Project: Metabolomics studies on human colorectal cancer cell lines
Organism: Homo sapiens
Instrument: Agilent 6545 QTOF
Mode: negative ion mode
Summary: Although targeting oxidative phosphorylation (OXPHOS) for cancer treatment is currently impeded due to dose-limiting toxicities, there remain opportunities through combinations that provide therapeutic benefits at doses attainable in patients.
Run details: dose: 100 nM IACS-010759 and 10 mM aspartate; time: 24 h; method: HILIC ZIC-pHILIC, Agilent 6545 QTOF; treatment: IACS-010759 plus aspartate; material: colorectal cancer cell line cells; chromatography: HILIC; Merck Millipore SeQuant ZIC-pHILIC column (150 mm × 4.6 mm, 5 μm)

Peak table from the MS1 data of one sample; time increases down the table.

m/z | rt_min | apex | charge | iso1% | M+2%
242.979 | 21.91 | 2.2e3 | - | - | -
188.998 | 21.96 | 3.6e3 | - | - | -
417.095 | 21.99 | 4.0e3 | - | - | -
101.000 | 21.99 | 2.1e3 | - | - | -
188.981 | 22.00 | 7.3e3 | - | - | -
204.930 | 22.04 | 3.0e3 | - | - | -
281.002 | 22.04 | 2.3e3 | - | - | -
234.941 | 22.05 | 2.7e3 | - | - | -
204.913 | 22.10 | 4.9e3 | - | - | -
444.995 | 22.11 | 2.1e3 | - | - | -
560.899 | 22.13 | 2.7e3 | - | - | -
417.095 | 22.15 | 5.0e3 | - | - | -
444.996 | 22.20 | 2.8e3 | - | - | -
196.903 | 22.21 | 2.7e3 | - | - | -
139.002 | 22.21 | 2.2e3 | - | - | -
165.000 | 22.22 | 2.1e3 | - | - | -
255.232 | 22.23 | 2.5e3 | - | - | -
394.997 | 22.27 | 2.4e3 | - | - | -
326.030 | 22.27 | 2.2e3 | - | - | -
417.094 | 22.28 | 5.2e3 | - | - | -
257.924 | 22.28 | 2.4e3 | - | - | -
244.905 | 22.30 | 3.0e3 | - | - | -
339.903 | 22.32 | 2.5e3 | - | - | -
257.929 | 22.32 | 2.2e3 | - | - | -
352.097 | 22.34 | 5.6e3 | - | - | -
156.946 | 22.36 | 7.2e3 | - | - | -
139.013 | 22.36 | 2.0e3 | - | - | -
257.924 | 22.39 | 2.6e3 | - | - | -
78.978 | 22.40 | 2.5e3 | - | - | -
163.988 | 22.43 | 2.5e3 | - | - | -
165.000 | 22.43 | 2.1e3 | - | - | -
417.095 | 22.46 | 5.9e3 | - | - | -
78.978 | 22.50 | 2.7e3 | - | - | -
560.900 | 22.50 | 2.7e3 | - | - | -
418.097 | 22.50 | 2.1e3 | - | - | -
191.036 | 22.50 | 2.0e3 | - | - | -
138.986 | 22.52 | 6.7e3 | - | - | -
231.004 | 22.52 | 2.0e3 | - | - | -
196.904 | 22.53 | 3.1e3 | - | - | -
234.925 | 22.55 | 6.0e3 | - | - | -
310.876 | 22.55 | 2.4e3 | - | - | -
89.000 | 22.55 | 2.0e3 | - | - | -
444.996 | 22.56 | 2.2e3 | - | - | -
156.944 | 22.57 | 7.5e3 | - | - | -
115.921 | 22.57 | 5.5e3 | - | - | -
257.925 | 22.57 | 2.6e3 | - | - | -
352.097 | 22.58 | 7.1e3 | - | - | -
239.158 | 22.59 | 2.7e3 | - | - | -
120.053 | 22.61 | 5.0e3 | - | - | -
234.939 | 22.61 | 2.9e3 | - | - | -
128.021 | 22.62 | 3.1e3 | - | - | -
210.990 | 22.62 | 2.5e3 | - | - | -
289.948 | 22.62 | 2.2e3 | - | - | -
263.096 | 22.63 | 3.2e3 | - | - | -
326.031 | 22.63 | 2.2e3 | - | - | -
144.045 | 22.64 | 4.0e3 | - | - | -
310.922 | 22.64 | 3.2e3 | - | - | -
281.107 | 22.64 | 2.6e3 | - | - | -
287.953 | 22.65 | 3.5e3 | - | - | -
214.931 | 22.65 | 2.0e3 | - | - | -
237.143 | 22.68 | 4.2e3 | - | - | -
139.001 | 22.68 | 3.2e3 | - | - | -
394.997 | 22.68 | 2.2e3 | - | - | -
603.987 | 22.68 | 2.1e3 | - | - | -
210.972 | 22.70 | 5.2e3 | - | - | -
320.061 | 22.70 | 3.1e3 | - | - | -
302.051 | 22.70 | 2.5e3 | - | - | -
353.078 | 22.72 | 3.4e3 | - | - | -
274.879 | 22.73 | 2.0e3 | - | - | -
88.988 | 22.74 | 3.4e3 | - | - | -
444.994 | 22.74 | 2.4e3 | - | - | -
311.168 | 22.76 | 2.1e3 | - | - | -
352.097 | 22.77 | 6.3e3 | - | - | -
156.960 | 22.80 | 5.3e3 | - | - | -
234.940 | 22.80 | 3.1e3 | - | - | -
198.970 | 22.82 | 7.3e3 | - | - | -
336.920 | 22.82 | 2.1e3 | - | - | -
435.106 | 22.82 | 2.0e3 | - | - | -
137.988 | 22.86 | 2.5e3 | - | - | -
223.170 | 22.90 | 2.7e3 | - | - | -
418.098 | 22.90 | 2.2e3 | - | - | -
128.035 | 22.90 | 2.2e3 | - | - | -
139.001 | 22.92 | 2.9e3 | - | - | -
293.175 | 22.92 | 2.7e3 | - | - | -
156.947 | 22.96 | 7.9e3 | - | - | -
288.969 | 22.96 | 6.0e3 | - | - | -
370.868 | 22.96 | 3.2e3 | - | - | -
272.902 | 22.96 | 2.9e3 | - | - | -
263.099 | 22.96 | 2.4e3 | - | - | -
337.926 | 22.96 | 2.2e3 | - | - | -
325.183 | 22.98 | 2.1e3 | - | - | -
196.921 | 22.99 | 2.4e3 | - | - | -
314.929 | 23.00 | 2.0e3 | - | - | -
257.925 | 23.01 | 2.3e3 | - | - | -
199.954 | 23.01 | 2.2e3 | - | - | -
234.940 | 23.02 | 3.2e3 | - | - | -
144.061 | 23.03 | 2.1e3 | - | - | -
78.978 | 23.05 | 2.3e3 | - | - | -
352.097 | 23.06 | 5.2e3 | - | - | -
147.029 | 23.07 | 2.1e3 | - | - | -
120.053 | 23.08 | 4.8e3 | - | - | -
435.083 | 23.08 | 3.7e3 | - | - | -
267.159 | 23.08 | 2.1e3 | - | - | -
189.031 | 23.08 | 2.1e3 | - | - | -
350.869 | 23.09 | 2.0e3 | - | - | -
294.898 | 23.14 | 3.1e3 | - | - | -
416.088 | 23.14 | 3.0e3 | - | - | -
603.984 | 23.14 | 2.4e3 | - | - | -
259.921 | 23.14 | 2.1e3 | - | - | -
306.097 | 23.15 | 2.4e3 | - | - | -
132.923 | 23.16 | 3.2e3 | - | - | -
165.018 | 23.16 | 2.9e3 | - | - | -
313.951 | 23.17 | 4.1e3 | - | - | -
391.907 | 23.17 | 3.5e3 | - | - | -
122.983 | 23.18 | 2.5e3 | - | - | -
302.927 | 23.20 | 2.6e3 | - | - | -
173.974 | 23.21 | 1.0e4 | - | - | -
196.921 | 23.23 | 2.3e3 | - | - | -
156.959 | 23.25 | 4.9e3 | - | - | -
326.030 | 23.25 | 2.5e3 | - | - | -
287.973 | 23.25 | 2.2e3 | - | - | -
188.035 | 23.26 | 3.7e3 | - | - | -
133.029 | 23.26 | 2.1e3 | - | - | -
115.934 | 23.27 | 3.2e3 | - | - | -
189.032 | 23.27 | 2.5e3 | - | - | -
233.942 | 23.29 | 4.8e3 | - | - | -
96.960 | 23.29 | 2.4e3 | - | - | -
257.925 | 23.29 | 2.3e3 | - | - | -
188.052 | 23.29 | 2.0e3 | - | - | -
234.923 | 23.30 | 6.5e3 | - | - | -
139.000 | 23.30 | 2.5e3 | - | - | -
202.943 | 23.30 | 2.1e3 | - | - | -
331.001 | 23.32 | 2.1e3 | - | - | -
603.987 | 23.32 | 2.0e3 | - | - | -
352.098 | 23.33 | 5.0e3 | - | - | -
77.981 | 23.33 | 3.0e3 | - | - | -
231.005 | 23.33 | 2.2e3 | - | - | -
237.143 | 23.35 | 4.3e3 | - | - | -
233.924 | 23.37 | 8.7e3 | - | - | -
137.936 | 23.37 | 3.4e3 | - | - | -
270.938 | 23.37 | 3.1e3 | - | - | -
155.962 | 23.38 | 6.1e3 | - | - | -
133.014 | 23.38 | 3.2e3 | - | - | -
444.995 | 23.38 | 2.1e3 | - | - | -
310.902 | 23.39 | 8.3e3 | - | - | -
313.930 | 23.42 | 7.8e3 | - | - | -
274.881 | 23.42 | 3.1e3 | - | - | -
258.940 | 23.43 | 4.6e3 | - | - | -
293.890 | 23.43 | 3.7e3 | - | - | -
435.105 | 23.44 | 2.0e3 | - | - | -
292.911 | 23.45 | 8.5e3 | - | - | -
417.095 | 23.46 | 6.6e3 | 1 | 36 | -
120.053 | 23.46 | 4.7e3 | - | - | -
196.921 | 23.48 | 2.9e3 | - | - | -
394.998 | 23.48 | 2.1e3 | - | - | -
214.914 | 23.50 | 3.6e3 | - | - | -
239.158 | 23.50 | 2.6e3 | - | - | -
214.932 | 23.50 | 2.0e3 | - | - | -
188.939 | 23.51 | 3.9e3 | - | - | -
234.940 | 23.52 | 3.2e3 | - | - | -
122.968 | 23.53 | 4.5e3 | - | - | -
469.943 | 23.54 | 2.2e3 | - | - | -
352.097 | 23.55 | 4.1e3 | - | - | -
139.000 | 23.55 | 2.0e3 | - | - | -
257.925 | 23.56 | 2.8e3 | - | - | -
311.901 | 23.56 | 2.2e3 | - | - | -
228.931 | 23.57 | 2.3e3 | - | - | -
156.959 | 23.59 | 4.5e3 | - | - | -
241.964 | 23.59 | 2.5e3 | - | - | -
417.094 | 23.60 | 6.8e3 | - | - | -
238.978 | 23.60 | 3.6e3 | - | - | -
366.926 | 23.60 | 3.3e3 | - | - | -
293.911 | 23.60 | 2.2e3 | - | - | -
259.923 | 23.62 | 2.0e3 | - | - | -
352.097 | 23.64 | 3.7e3 | - | - | -
242.979 | 23.65 | 2.4e3 | - | - | -
435.104 | 23.68 | 2.6e3 | - | - | -
234.926 | 23.70 | 6.3e3 | - | - | -
137.951 | 23.72 | 2.0e3 | - | - | -
259.920 | 23.72 | 2.0e3 | - | - | -
257.928 | 23.73 | 2.5e3 | - | - | -
238.996 | 23.74 | 2.2e3 | - | - | -
197.975 | 23.77 | 2.4e3 | - | - | -
310.922 | 23.79 | 3.0e3 | - | - | -
120.053 | 23.80 | 4.6e3 | - | - | -
352.097 | 23.86 | 2.8e3 | 1 | 35 | -
118.941 | 23.86 | 2.8e3 | - | - | -
258.940 | 23.87 | 4.8e3 | - | - | -
159.908 | 23.89 | 4.4e3 | - | - | -
274.883 | 23.91 | 8.5e3 | - | - | -
406.925 | 23.91 | 2.3e3 | - | - | -
350.880 | 23.94 | 5.8e3 | 1 | 30 | -
78.978 | 23.94 | 2.3e3 | - | - | -
336.898 | 23.95 | 4.9e3 | - | - | -
97.932 | 23.96 | 2.1e3 | - | - | -
178.910 | 23.97 | 3.3e3 | - | - | -
96.990 | 23.99 | 4.0e3 | - | - | -
418.099 | 24.00 | 2.2e3 | - | - | -
202.942 | 24.00 | 2.2e3 | - | - | -
352.860 | 24.03 | 3.3e3 | - | - | -
352.097 | 24.03 | 2.6e3 | - | - | -
118.941 | 24.03 | 2.5e3 | - | - | -
310.903 | 24.04 | 4.5e3 | - | - | -
100.933 | 24.04 | 4.3e3 | - | - | -
428.837 | 24.04 | 2.6e3 | - | - | -
154.077 | 24.04 | 2.2e3 | - | - | -
351.882 | 24.04 | 2.0e3 | - | - | -
603.985 | 24.05 | 2.3e3 | - | - | -
270.908 | 24.06 | 2.6e3 | - | - | -
177.912 | 24.08 | 3.6e3 | - | - | -
273.903 | 24.09 | 7.8e3 | - | - | -
1115.903 | 24.12 | 5.3e3 | 1 | 43 | -
138.940 | 24.12 | 2.4e3 | - | - | -
159.892 | 24.13 | 8.1e3 | - | - | -
178.894 | 24.13 | 3.6e3 | - | - | -
192.927 | 24.14 | 8.4e3 | - | - | -
197.906 | 24.18 | 3.0e3 | - | - | -
293.175 | 24.18 | 2.2e3 | - | - | -
270.888 | 24.19 | 4.8e3 | - | - | -
275.883 | 24.19 | 2.0e3 | - | - | -
234.925 | 24.21 | 3.8e3 | - | - | -
177.912 | 24.21 | 3.6e3 | - | - | -
239.158 | 24.21 | 2.3e3 | - | - | -
257.925 | 24.22 | 2.5e3 | - | - | -
118.929 | 24.23 | 4.6e3 | - | - | -
313.951 | 24.23 | 2.5e3 | - | - | -
234.941 | 24.24 | 2.2e3 | - | - | -
351.860 | 24.25 | 3.6e3 | - | - | -
1037.927 | 24.25 | 3.6e3 | - | - | -
99.938 | 24.26 | 9.4e3 | - | - | -
78.978 | 24.26 | 2.8e3 | - | - | -
259.922 | 24.29 | 2.1e3 | - | - | -
274.883 | 24.30 | 8.5e3 | - | - | -
114.934 | 24.30 | 6.5e3 | - | - | -
174.901 | 24.33 | 2.4e3 | - | - | -
117.942 | 24.34 | 7.8e3 | - | - | -
406.923 | 24.39 | 5.5e3 | - | - | -
197.904 | 24.39 | 2.2e3 | - | - | -
114.947 | 24.40 | 3.7e3 | - | - | -
120.053 | 24.41 | 4.2e3 | - | - | -
242.979 | 24.43 | 2.8e3 | - | - | -
96.990 | 24.47 | 4.0e3 | - | - | -
418.097 | 24.47 | 2.0e3 | - | - | -
112.951 | 24.53 | 2.8e3 | - | - | -
259.921 | 24.53 | 2.0e3 | - | - | -
178.909 | 24.57 | 2.8e3 | - | - | -
274.892 | 24.59 | 5.9e3 | - | - | -
174.957 | 24.60 | 5.4e3 | - | - | -
197.974 | 24.62 | 2.4e3 | - | - | -
197.905 | 24.62 | 2.1e3 | - | - | -
112.937 | 24.63 | 5.4e3 | - | - | -
436.108 | 24.67 | 2.6e3 | - | - | -
257.924 | 24.69 | 2.5e3 | - | - | -
352.096 | 24.70 | 2.1e3 | - | - | -
178.908 | 24.72 | 2.4e3 | - | - | -
188.052 | 24.72 | 2.0e3 | - | - | -
302.929 | 24.74 | 2.1e3 | - | - | -
174.971 | 24.76 | 2.7e3 | - | - | -
232.928 | 24.78 | 1.0e4 | - | - | -
197.960 | 24.79 | 2.7e3 | - | - | -
350.881 | 24.79 | 2.4e3 | - | - | -
418.098 | 24.79 | 2.1e3 | - | - | -
164.051 | 24.83 | 2.0e3 | - | - | -
314.885 | 24.84 | 2.1e3 | - | - | -
232.925 | 24.86 | 8.1e3 | - | - | -
96.990 | 24.86 | 4.0e3 | - | - | -
164.999 | 24.86 | 2.1e3 | - | - | -
376.857 | 24.87 | 2.0e3 | - | - | -
487.876 | 24.88 | 2.4e3 | - | - | -
259.919 | 24.89 | 2.0e3 | - | - | -
177.912 | 24.92 | 2.1e3 | - | - | -
173.973 | 24.94 | 2.6e3 | - | - | -
198.969 | 24.96 | 7.8e3 | - | - | -
302.930 | 25.00 | 2.0e3 | - | - | -
189.033 | 25.02 | 2.5e3 | - | - | -
466.892 | 25.03 | 3.2e3 | - | - | -
242.979 | 25.05 | 2.8e3 | - | - | -
253.017 | 25.06 | 3.8e3 | - | - | -
139.001 | 25.06 | 2.2e3 | - | - | -
232.929 | 25.07 | 6.8e3 | - | - | -
96.990 | 25.07 | 3.6e3 | - | - | -
198.959 | 25.09 | 9.9e3 | - | - | -
197.957 | 25.09 | 2.9e3 | - | - | -
347.102 | 25.09 | 2.2e3 | - | - | -
326.031 | 25.11 | 2.8e3 | - | - | -
242.963 | 25.12 | 4.6e3 | - | - | -
120.972 | 25.15 | 5.1e3 | - | - | -
120.988 | 25.15 | 4.4e3 | - | - | -
145.113 | 25.15 | 3.6e3 | - | - | -
145.098 | 25.16 | 8.4e3 | - | - | -
197.964 | 25.18 | 3.0e3 | - | - | -
418.099 | 25.19 | 2.2e3 | - | - | -
411.113 | 25.20 | 2.0e3 | - | - | -
198.959 | 25.21 | 1.0e4 | - | - | -
174.971 | 25.21 | 2.0e3 | - | - | -
198.968 | 25.22 | 8.0e3 | - | - | -
250.947 | 25.23 | 6.2e3 | - | - | -
250.966 | 25.24 | 3.1e3 | - | - | -
249.992 | 25.28 | 6.9e3 | - | - | -
510.901 | 25.28 | 2.2e3 | - | - | -
302.932 | 25.30 | 2.3e3 | - | - | -
96.990 | 25.31 | 3.3e3 | - | - | -
178.909 | 25.31 | 2.1e3 | - | - | -
564.882 | 25.33 | 2.8e3 | - | - | -
344.062 | 25.34 | 2.3e3 | - | - | -
197.958 | 25.37 | 3.0e3 | - | - | -
197.973 | 25.37 | 2.0e3 | - | - | -
273.903 | 25.45 | 2.8e3 | - | - | -
418.098 | 25.46 | 2.0e3 | - | - | -
310.934 | 25.48 | 3.0e3 | - | - | -
96.991 | 25.49 | 3.7e3 | - | - | -
510.899 | 25.49 | 2.3e3 | 1 | 41 | -
249.993 | 25.50 | 6.4e3 | - | - | -
198.954 | 25.51 | 1.0e4 | - | - | -
302.930 | 25.51 | 2.2e3 | - | - | -
208.042 | 25.52 | 2.3e3 | - | - | -
177.896 | 25.54 | 2.6e3 | - | - | -
242.980 | 25.54 | 2.5e3 | - | - | -
268.009 | 25.54 | 2.3e3 | - | - | -
156.945 | 25.55 | 2.4e3 | - | - | -
426.076 | 25.55 | 2.0e3 | - | - | -
257.925 | 25.58 | 2.4e3 | - | - | -
335.042 | 25.58 | 2.0e3 | - | - | -
232.930 | 25.59 | 6.8e3 | - | - | -
197.957 | 25.62 | 3.0e3 | - | - | -
336.903 | 25.62 | 2.7e3 | - | - | -
198.968 | 25.63 | 8.0e3 | - | - | -
485.902 | 25.65 | 7.8e3 | - | - | -
603.985 | 25.68 | 2.2e3 | - | - | -
564.881 | 25.72 | 2.2e3 | - | - | -
350.882 | 25.72 | 2.2e3 | - | - | -
239.158 | 25.73 | 3.4e3 | - | - | -
510.900 | 25.73 | 3.2e3 | - | - | -
389.913 | 25.73 | 2.5e3 | - | - | -
330.923 | 25.74 | 4.1e3 | - | - | -
198.954 | 25.75 | 1.0e4 | - | - | -
198.968 | 25.75 | 7.3e3 | - | - | -
177.898 | 25.77 | 2.0e3 | - | - | -
432.896 | 25.78 | 2.0e3 | - | - | -
173.972 | 25.80 | 2.0e3 | - | - | -
197.958 | 25.83 | 3.3e3 | - | - | -
335.041 | 25.83 | 2.3e3 | - | - | -
588.878 | 25.84 | 4.1e3 | 1 | 47 | -
196.921 | 25.89 | 3.2e3 | - | - | -
78.978 | 25.90 | 2.6e3 | - | - | -
242.978 | 25.91 | 2.6e3 | - | - | -
389.914 | 25.91 | 2.4e3 | - | - | -
191.036 | 25.92 | 5.0e3 | - | - | -
302.929 | 25.92 | 2.4e3 | - | - | -
390.910 | 25.93 | 2.2e3 | - | - | -
251.029 | 25.94 | 2.3e3 | - | - | -
329.924 | 25.95 | 3.8e3 | - | - | -
197.964 | 25.96 | 2.6e3 | - | - | -
165.037 | 26.00 | 2.8e3 | - | - | -
314.885 | 26.01 | 2.0e3 | - | - | -
197.958 | 26.02 | 3.4e3 | - | - | -
111.009 | 26.02 | 2.7e3 | - | - | -
466.892 | 26.04 | 5.8e3 | - | - | -
196.909 | 26.04 | 4.9e3 | - | - | -
487.904 | 26.04 | 2.2e3 | - | - | -
436.109 | 26.07 | 4.3e3 | - | - | -
410.900 | 26.08 | 3.3e3 | - | - | -
174.971 | 26.09 | 2.0e3 | - | - | -
335.042 | 26.10 | 2.3e3 | - | - | -
241.964 | 26.12 | 2.4e3 | - | - | -
232.942 | 26.13 | 4.7e3 | - | - | -
344.062 | 26.13 | 3.0e3 | - | - | -
426.075 | 26.13 | 2.5e3 | - | - | -
335.038 | 26.13 | 2.4e3 | - | - | -
96.960 | 26.14 | 6.9e3 | - | - | -
302.929 | 26.18 | 2.5e3 | - | - | -
510.900 | 26.19 | 4.2e3 | - | - | -
242.979 | 26.19 | 2.8e3 | - | - | -
326.030 | 26.19 | 2.8e3 | - | - | -
232.928 | 26.21 | 8.4e3 | - | - | -
173.104 | 26.21 | 5.6e3 | - | - | -
389.913 | 26.21 | 2.7e3 | - | - | -
411.111 | 26.26 | 3.6e3 | - | - | -
173.120 | 26.26 | 2.6e3 | - | - | -
391.092 | 26.26 | 2.4e3 | - | - | -
488.875 | 26.27 | 2.6e3 | - | - | -
251.032 | 26.28 | 2.2e3 | - | - | -
466.892 | 26.30 | 5.9e3 | - | - | -
111.009 | 26.31 | 2.7e3 | - | - | -
510.875 | 26.33 | 7.4e3 | - | - | -
250.966 | 26.33 | 2.7e3 | - | - | -
426.077 | 26.35 | 3.3e3 | - | - | -
509.877 | 26.37 | 2.5e3 | - | - | -
198.968 | 26.38 | 7.9e3 | - | - | -
590.850 | 26.40 | 3.6e3 | - | - | -
336.918 | 26.40 | 2.3e3 | - | - | -
467.891 | 26.42 | 2.3e3 | - | - | -
666.829 | 26.43 | 5.3e3 | - | - | -
488.872 | 26.43 | 2.3e3 | - | - | -
197.973 | 26.43 | 2.2e3 | - | - | -
329.945 | 26.43 | 2.0e3 | - | - | -
486.900 | 26.45 | 1.0e4 | - | - | -
411.111 | 26.45 | 4.1e3 | - | - | -
510.900 | 26.45 | 3.8e3 | - | - | -
418.098 | 26.45 | 2.0e3 | - | - | -
